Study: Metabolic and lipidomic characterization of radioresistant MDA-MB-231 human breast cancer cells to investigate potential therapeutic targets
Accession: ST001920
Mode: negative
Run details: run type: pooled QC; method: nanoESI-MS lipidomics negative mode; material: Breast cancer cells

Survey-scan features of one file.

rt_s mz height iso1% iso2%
107 1086.5 2.8e3 - -
107 512.1 2.8e3 - -
107 610.2 7.4e3 - -
107 568.3 6.5e3 - -
107 861.6 4.2e3 - -
107 1013.5 2.9e3 - -
107 597.2 4.5e3 - -
107 833.6 4.1e3 - -
107 836.8 3.9e3 - -
107 596.9 3.4e3 - -
107 1042.6 3.3e3 - -
107 595.4 4.2e3 - -
107 831.7 3.9e3 - -
107 549.0 3.3e3 - -
107 638.1 3.2e3 - -
107 807.3 6.3e3 - -
107 607.6 4.0e3 - -
107 722.5 3.5e3 - -
107 835.6 6.2e3 - -
107 577.7 5.0e3 - -
107 617.1 5.0e3 - -
107 1068.6 4.0e3 - -
107 746.5 3.3e3 - -
107 626.0 3.0e3 63 -
107 612.1 7.0e3 - -
107 608.1 5.6e3 - -
107 809.5 4.9e3 - -
107 1014.5 3.6e3 47 -
107 750.7 3.3e3 72 -
107 507.4 2.9e3 - -
108 566.4 6.8e3 - -
108 818.1 4.4e3 - -
108 606.2 4.1e3 - -
108 581.8 3.8e3 - -
108 1038.5 3.4e3 - -
108 749.8 3.3e3 - -
108 775.8 3.0e3 - -
108 777.4 2.8e3 - -
108 578.1 7.0e3 - -
108 538.0 6.0e3 - -
